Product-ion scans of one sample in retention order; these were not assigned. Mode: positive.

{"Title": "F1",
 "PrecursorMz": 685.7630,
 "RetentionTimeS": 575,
 "ms2": [[223.1825, 3], [227.0417, 3], [399.3622, 3], [401.3832, 100], [402.3862, 20], [403.4027, 4], [628.9997, 11], [629.3306, 7], [629.6710, 5], [647.6062, 7], [682.3527, 3], [682.8335, 3], [683.3879, 3], [683.6614, 4], [683.7347, 12], [683.8102, 3], [684.2178, 7], [685.7623, 86]]}

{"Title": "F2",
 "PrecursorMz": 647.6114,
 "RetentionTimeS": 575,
 "ms2": [[163.1350, 6], [337.1946, 10], [337.2330, 100], [338.2435, 7], [359.3530, 7], [360.3615, 15], [361.3605, 9], [363.3490, 8], [365.2815, 6], [628.9965, 19], [629.3348, 45], [629.6637, 14], [630.0016, 8], [643.7061, 7], [643.7346, 6], [644.7327, 13], [645.7181, 48], [647.6091, 47]]}

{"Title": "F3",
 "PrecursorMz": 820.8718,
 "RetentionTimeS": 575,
 "ms2": [[157.1813, 4], [159.0270, 4], [217.1871, 5], [227.0388, 7], [427.4391, 4], [476.4592, 4], [785.8265, 6], [797.8672, 9], [798.3468, 6], [816.8890, 5], [817.8124, 4], [817.8862, 11], [817.9868, 5], [818.3800, 7], [818.8240, 5], [818.9047, 9], [818.9631, 6], [820.8680, 100]]}

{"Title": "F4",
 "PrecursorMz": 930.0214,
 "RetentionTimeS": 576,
 "ms2": [[331.3351, 14], [389.3983, 13], [447.4641, 20], [505.5238, 14], [621.6598, 19], [622.6606, 10], [679.7154, 19], [737.7974, 22], [792.9063, 13], [795.8488, 19], [853.9136, 15], [907.9637, 11], [908.4727, 14], [908.9703, 18], [926.0059, 12], [928.0068, 26], [928.5056, 15], [930.0347, 100]]}

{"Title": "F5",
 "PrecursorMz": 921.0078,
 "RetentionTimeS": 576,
 "ms2": [[87.0768, 16], [117.1368, 15], [244.2556, 20], [244.7587, 17], [273.2923, 25], [331.3533, 23], [447.4677, 24], [563.5980, 19], [621.6494, 20], [679.7205, 17], [737.7867, 15], [790.2892, 18], [795.8557, 14], [853.9189, 16], [916.9722, 69], [917.4753, 100], [917.9969, 56], [918.4797, 19]]}

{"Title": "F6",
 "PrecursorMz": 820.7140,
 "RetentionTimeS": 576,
 "ms2": [[101.0890, 4], [226.9948, 5], [233.2076, 4], [354.7851, 4], [441.3759, 4], [533.5298, 4], [769.1860, 7], [785.6664, 4], [797.7021, 10], [798.2090, 8], [798.7100, 5], [799.6754, 4], [816.7267, 7], [817.2116, 4], [817.7525, 15], [818.2411, 7], [818.7399, 18], [820.7169, 100]]}

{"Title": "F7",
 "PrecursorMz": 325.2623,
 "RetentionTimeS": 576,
 "ms2": [[90.9945, 32], [158.9955, 24], [191.1063, 3], [258.9987, 3], [323.2253, 2], [325.2625, 100]]}

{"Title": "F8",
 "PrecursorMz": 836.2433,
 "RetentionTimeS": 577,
 "ms2": [[158.9919, 9], [226.9958, 30], [287.2349, 5], [337.1649, 7], [362.9992, 9], [366.1987, 5], [430.9997, 16], [437.8660, 5], [467.4009, 7], [499.0147, 8], [553.4512, 7], [566.9946, 11], [703.0085, 6], [728.6551, 5], [832.9858, 6], [833.7682, 8], [834.7271, 6], [836.2434, 100]]}

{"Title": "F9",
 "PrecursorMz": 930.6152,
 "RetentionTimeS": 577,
 "ms2": [[87.0443, 3], [447.2964, 3], [505.3368, 4], [563.3785, 4], [621.4164, 3], [679.4655, 3], [737.5019, 5], [792.5963, 16], [793.6022, 8], [795.5413, 3], [907.6223, 10], [908.1154, 10], [909.1126, 4], [926.6603, 3], [927.6024, 3], [928.1398, 7], [928.6381, 9], [930.6225, 100]]}

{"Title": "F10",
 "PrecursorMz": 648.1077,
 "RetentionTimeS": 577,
 "ms2": [[99.0837, 5], [117.0904, 4], [158.9617, 6], [317.1743, 4], [337.1071, 63], [338.1059, 10], [361.2332, 10], [605.4543, 4], [617.4521, 4], [628.1099, 4], [628.7638, 26], [629.0308, 5], [629.0998, 44], [629.4335, 17], [644.4736, 4], [645.4698, 33], [646.4352, 16], [648.1095, 100]]}

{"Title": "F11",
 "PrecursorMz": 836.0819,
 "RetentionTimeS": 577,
 "ms2": [[81.0337, 5], [158.9595, 7], [226.9516, 49], [362.9264, 5], [370.2654, 5], [417.2447, 6], [430.9152, 7], [505.3435, 6], [547.3653, 6], [702.8775, 6], [764.6170, 7], [783.8618, 7], [784.2087, 7], [832.6189, 5], [832.6624, 9], [833.6038, 14], [833.6611, 9], [836.0835, 100]]}

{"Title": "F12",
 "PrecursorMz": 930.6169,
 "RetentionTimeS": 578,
 "ms2": [[87.0439, 3], [158.9631, 2], [621.4140, 2], [737.4888, 2], [792.5963, 17], [793.5966, 9], [794.6019, 2], [878.5846, 2], [879.1017, 2], [902.1121, 2], [907.6155, 10], [908.1149, 10], [908.6261, 6], [909.1293, 2], [927.6603, 5], [928.1349, 6], [928.6425, 8], [930.6178, 100]]}

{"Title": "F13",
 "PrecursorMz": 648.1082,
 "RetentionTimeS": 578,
 "ms2": [[186.1237, 5], [214.1362, 3], [233.0734, 5], [243.9415, 5], [337.1055, 48], [338.1038, 10], [361.2293, 4], [611.3913, 3], [621.4279, 3], [628.7594, 14], [629.0996, 12], [629.4220, 10], [629.7676, 4], [644.4728, 3], [645.4705, 14], [646.4332, 11], [646.5312, 3], [648.1081, 100]]}

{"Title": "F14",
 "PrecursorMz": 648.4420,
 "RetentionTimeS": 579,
 "ms2": [[186.1199, 2], [233.0771, 2], [243.9421, 3], [267.1779, 3], [337.1060, 40], [338.1096, 9], [361.2351, 5], [628.0778, 2], [628.7581, 7], [629.0959, 6], [629.4243, 3], [629.7844, 2], [645.4496, 9], [645.5030, 8], [646.4569, 8], [646.5088, 3], [646.9338, 3], [648.4432, 100]]}

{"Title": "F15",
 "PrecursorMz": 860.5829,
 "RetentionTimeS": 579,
 "ms2": [[226.9503, 7], [362.9291, 3], [485.3648, 3], [792.5137, 4], [792.5992, 100], [793.5993, 43], [794.6096, 14], [814.5803, 5], [841.9360, 5], [842.5801, 4], [845.2342, 4], [856.6193, 10], [856.6582, 8], [857.5894, 13], [858.5866, 6], [858.7126, 3], [859.0768, 5], [860.5882, 14]]}

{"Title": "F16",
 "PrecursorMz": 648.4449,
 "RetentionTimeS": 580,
 "ms2": [[99.0823, 1], [117.0939, 2], [186.1261, 2], [226.9559, 1], [337.1066, 22], [338.1105, 3], [361.2349, 2], [628.7652, 5], [629.0877, 4], [629.4318, 2], [629.7694, 2], [645.4638, 3], [645.5028, 4], [646.4497, 2], [646.5104, 3], [646.7791, 4], [646.9326, 2], [648.4451, 100]]}

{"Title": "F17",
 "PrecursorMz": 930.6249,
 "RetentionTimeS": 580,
 "ms2": [[87.0412, 2], [203.1282, 1], [226.9506, 2], [645.3931, 1], [792.6039, 8], [793.6014, 2], [878.6003, 2], [879.1047, 2], [885.1167, 2], [907.6227, 7], [908.1211, 8], [908.6232, 6], [926.6475, 1], [927.5983, 2], [927.6531, 2], [928.1476, 4], [928.6478, 8], [930.6224, 100]]}

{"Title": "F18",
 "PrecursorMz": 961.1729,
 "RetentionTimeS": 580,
 "ms2": [[87.0444, 2], [331.2258, 2], [881.6513, 2], [907.6185, 2], [930.6215, 11], [931.1202, 14], [931.6293, 10], [932.1331, 5], [932.6404, 2], [957.5874, 2], [957.6846, 4], [958.1927, 3], [958.6254, 2], [958.7094, 5], [958.8027, 2], [959.2193, 2], [959.6617, 27], [961.1722, 100]]}

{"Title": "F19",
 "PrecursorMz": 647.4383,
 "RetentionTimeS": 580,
 "ms2": [[81.0304, 3], [157.1044, 4], [186.1199, 3], [226.9404, 4], [244.1622, 3], [337.1035, 46], [338.1060, 4], [361.2385, 8], [447.2915, 3], [604.3630, 3], [628.7565, 8], [644.4092, 4], [644.5096, 3], [645.4993, 14], [647.4403, 100]]}

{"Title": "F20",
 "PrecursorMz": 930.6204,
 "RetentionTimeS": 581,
 "ms2": [[117.0937, 1], [203.1245, 1], [226.9528, 2], [792.5995, 4], [793.6182, 2], [878.6072, 1], [879.0789, 2], [901.6077, 2], [907.5637, 2], [907.6234, 7], [908.1259, 8], [908.6198, 4], [909.1379, 1], [909.6241, 2], [927.6588, 4], [928.1454, 7], [928.6476, 10], [930.6210, 100]]}

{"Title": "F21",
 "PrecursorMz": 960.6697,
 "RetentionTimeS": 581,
 "ms2": [[99.0792, 1], [117.0931, 1], [226.9534, 2], [244.1676, 1], [911.6434, 1], [930.6288, 5], [931.1223, 4], [931.6435, 3], [932.1412, 2], [932.6479, 1], [957.6696, 2], [957.9783, 1], [958.1910, 4], [958.3465, 1], [958.4598, 1], [958.6912, 5], [959.0169, 1], [960.6674, 100]]}

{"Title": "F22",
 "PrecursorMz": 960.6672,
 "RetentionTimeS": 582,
 "ms2": [[226.9510, 1], [563.3773, 1], [737.5087, 1], [853.5986, 1], [930.6269, 3], [931.1171, 2], [931.6412, 1], [932.1291, 1], [956.6868, 1], [957.2017, 1], [957.5673, 1], [957.6212, 1], [957.6785, 2], [957.9954, 1], [958.1875, 4], [958.3281, 1], [958.6944, 4], [960.6669, 100]]}

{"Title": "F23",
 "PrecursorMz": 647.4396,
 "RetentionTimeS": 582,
 "ms2": [[101.0702, 5], [117.0908, 5], [186.1252, 7], [226.9523, 6], [247.8279, 5], [287.1983, 5], [331.2330, 6], [337.1038, 33], [438.2847, 5], [447.3017, 6], [467.3116, 6], [496.3290, 4], [563.3782, 5], [608.4156, 8], [644.4871, 5], [645.4217, 5], [645.4937, 9], [647.4385, 100]]}

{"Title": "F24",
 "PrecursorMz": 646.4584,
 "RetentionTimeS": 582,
 "ms2": [[81.0322, 51], [99.0805, 53], [117.0906, 75], [157.1017, 56], [226.9580, 49], [247.8295, 54], [255.1535, 48], [302.2072, 43], [337.1030, 100], [344.8986, 38], [371.2448, 53], [389.2552, 47], [438.2958, 40], [496.3365, 38], [563.3785, 39], [608.4194, 48], [643.4883, 61], [644.5087, 58]]}

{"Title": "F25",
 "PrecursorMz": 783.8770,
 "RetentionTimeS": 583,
 "ms2": [[158.9601, 5], [226.9517, 3], [438.2910, 3], [499.2750, 4], [501.2829, 3], [503.2971, 3], [525.3260, 3], [563.3717, 4], [603.4007, 5], [720.9109, 3], [724.5212, 3], [750.0943, 3], [763.0311, 3], [776.1975, 3], [780.5156, 4], [781.5559, 9], [781.8975, 3], [783.8722, 100]]}

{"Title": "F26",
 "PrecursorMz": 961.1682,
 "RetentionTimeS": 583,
 "ms2": [[157.1234, 1], [175.1327, 1], [226.9533, 1], [337.1016, 1], [621.4139, 1], [795.5442, 1], [930.6218, 2], [931.1276, 2], [931.6292, 1], [932.1357, 1], [957.6638, 1], [957.9977, 1], [958.1906, 3], [958.6912, 3], [959.1866, 2], [959.5425, 1], [959.6574, 10], [961.1681, 100]]}

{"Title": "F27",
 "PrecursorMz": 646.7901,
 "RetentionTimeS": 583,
 "ms2": [[247.8253, 27], [286.8580, 32], [331.2103, 22], [337.1026, 100], [361.2333, 22], [380.2401, 42], [389.2501, 33], [409.2628, 19], [445.2723, 20], [447.2859, 24], [487.3364, 27], [496.3331, 25], [505.3370, 31], [563.3761, 30], [621.4232, 25], [622.4134, 19], [643.4758, 26]]}

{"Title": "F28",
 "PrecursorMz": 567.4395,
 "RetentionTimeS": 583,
 "ms2": [[90.9771, 12], [158.9646, 24], [226.9521, 43], [227.9586, 8], [282.2751, 6], [283.1675, 39], [284.1707, 6], [294.9377, 10], [337.1008, 4], [362.9236, 15], [430.8837, 4], [430.9096, 12], [564.3902, 6], [564.7332, 4], [565.0138, 4], [565.4001, 6], [565.5674, 7], [567.4404, 100]]}

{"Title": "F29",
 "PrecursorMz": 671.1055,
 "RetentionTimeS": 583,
 "ms2": [[362.9190, 6], [385.2314, 23], [386.2396, 7], [387.2489, 6], [389.2279, 13], [417.2644, 6], [647.4375, 16], [647.7693, 7], [648.1065, 94], [648.4421, 100], [648.7779, 78], [649.1147, 25], [649.4361, 15], [667.4991, 6], [667.7678, 4], [668.4821, 5], [669.4334, 36], [669.5133, 50]]}

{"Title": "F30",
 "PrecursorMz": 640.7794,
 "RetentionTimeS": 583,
 "ms2": [[81.0312, 14], [117.0900, 30], [186.1252, 23], [247.8309, 17], [248.1638, 19], [305.8697, 14], [337.1027, 14], [389.2530, 18], [409.2648, 13], [467.3014, 14], [505.3373, 20], [637.1825, 22], [637.4554, 17], [637.6787, 13], [638.0944, 100], [638.4318, 99], [638.7597, 73], [639.0961, 22]]}

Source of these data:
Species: Homo sapiens
Instrument: maXis
Material: feces
Project: Danone fermentation study
Tags: fecal, fermentation, fermented foods
